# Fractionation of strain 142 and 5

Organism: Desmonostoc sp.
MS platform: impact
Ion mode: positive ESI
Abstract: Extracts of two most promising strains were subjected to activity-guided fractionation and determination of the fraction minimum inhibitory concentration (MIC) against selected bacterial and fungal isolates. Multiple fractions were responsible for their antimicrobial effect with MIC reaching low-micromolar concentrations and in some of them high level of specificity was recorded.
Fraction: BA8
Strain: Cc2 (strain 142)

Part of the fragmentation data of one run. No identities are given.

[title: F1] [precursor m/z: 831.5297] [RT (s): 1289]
829.5110 24
831.5307 999
$$$$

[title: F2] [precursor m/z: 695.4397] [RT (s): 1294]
115.0885 57
297.2443 549
298.2464 56
355.2901 32
495.2962 37
677.5876 66
693.4187 53
693.4928 50
695.4395 999
$$$$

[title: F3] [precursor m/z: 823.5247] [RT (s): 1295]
821.5069 131
823.5252 999
$$$$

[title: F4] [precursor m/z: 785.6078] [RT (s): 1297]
115.0875 117
184.0760 999
313.2781 67
335.2604 46
604.4735 42
625.4509 44
785.6068 359
$$$$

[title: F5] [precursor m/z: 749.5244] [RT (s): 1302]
173.0479 46
259.2109 110
309.2498 118
310.2458 41
311.2621 47
313.2777 73
333.2468 47
585.4564 376
586.4615 420
587.4720 999
588.4739 342
589.4767 79
747.5107 110
749.5291 231
$$$$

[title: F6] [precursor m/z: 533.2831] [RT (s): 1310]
531.3924 999
533.2864 158
$$$$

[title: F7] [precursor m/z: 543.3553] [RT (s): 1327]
543.3560 999
$$$$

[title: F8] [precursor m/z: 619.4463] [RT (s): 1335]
329.2099 55
619.4460 999
$$$$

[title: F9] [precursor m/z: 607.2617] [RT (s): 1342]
275.2057 21
313.2767 70
314.2789 31
547.2394 248
548.2419 99
549.2468 28
588.4775 20
605.4193 93
607.2608 999
$$$$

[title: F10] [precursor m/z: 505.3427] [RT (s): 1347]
503.3300 51
505.3401 999
$$$$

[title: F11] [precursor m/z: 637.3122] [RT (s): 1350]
393.0902 41
525.1860 127
581.2489 999
582.2516 303
583.2545 49
637.3116 837
$$$$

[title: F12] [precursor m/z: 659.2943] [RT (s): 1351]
658.4844 12
659.2929 999
659.4368 13
$$$$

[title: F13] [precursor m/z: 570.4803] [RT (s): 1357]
114.0562 82
142.0515 142
160.0624 999
161.0652 43
552.4728 76
570.4761 332
$$$$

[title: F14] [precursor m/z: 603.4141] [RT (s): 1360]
603.4150 999
603.5166 115
$$$$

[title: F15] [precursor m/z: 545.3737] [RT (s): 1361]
191.1086 30
253.1096 22
543.3611 59
545.3719 999
$$$$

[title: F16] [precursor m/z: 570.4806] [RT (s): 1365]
114.0557 68
117.0913 47
124.0868 47
142.0503 82
160.0618 999
161.0656 80
570.4811 326
$$$$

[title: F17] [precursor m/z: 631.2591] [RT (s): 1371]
537.2272 59
555.2383 63
556.2325 40
581.2227 215
582.2228 51
587.2665 67
599.2391 57
613.2413 87
629.2496 136
629.2777 179
631.2608 999
$$$$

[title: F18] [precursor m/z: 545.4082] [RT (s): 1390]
191.1048 25
253.1084 12
543.3616 10
545.4061 999
$$$$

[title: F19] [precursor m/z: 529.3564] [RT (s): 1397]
124.0876 96
193.1221 999
235.0966 414
236.1010 108
237.1137 645
238.1169 137
527.3396 155
527.4394 178
$$$$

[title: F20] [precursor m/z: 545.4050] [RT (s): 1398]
191.1053 75
209.1197 19
253.1112 46
543.3533 31
545.4022 999
$$$$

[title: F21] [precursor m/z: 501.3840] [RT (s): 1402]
117.0926 30
175.1367 22
499.3599 21
501.3811 999
$$$$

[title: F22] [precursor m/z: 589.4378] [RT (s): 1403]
589.2497 25
589.4336 999
$$$$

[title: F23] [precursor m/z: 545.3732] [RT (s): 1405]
191.1069 131
253.1092 95
543.3502 22
545.3749 999
$$$$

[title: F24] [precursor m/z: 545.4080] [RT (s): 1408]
191.1071 132
192.1097 25
209.1158 20
253.1064 146
254.1117 15
543.3474 14
545.4069 999
$$$$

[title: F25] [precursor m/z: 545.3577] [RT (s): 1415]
191.1068 999
192.1107 154
209.1196 105
253.1082 742
254.1120 99
543.3604 79
$$$$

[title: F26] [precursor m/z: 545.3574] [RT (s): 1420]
191.1065 999
192.1108 72
209.1171 60
253.1080 774
254.1124 128
$$$$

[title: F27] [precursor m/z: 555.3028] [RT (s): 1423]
133.0875 52
191.1047 113
553.3801 60
555.3024 999
$$$$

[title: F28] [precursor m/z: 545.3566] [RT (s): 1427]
191.1067 999
192.1107 88
209.1184 76
253.1084 573
254.1132 79
543.3652 55
$$$$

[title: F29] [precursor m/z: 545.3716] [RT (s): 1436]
191.1065 51
253.1060 29
543.3802 34
545.3716 999
$$$$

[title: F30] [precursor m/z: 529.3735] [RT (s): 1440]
156.1403 66
237.1131 999
238.1151 174
315.2330 48
529.3727 587
$$$$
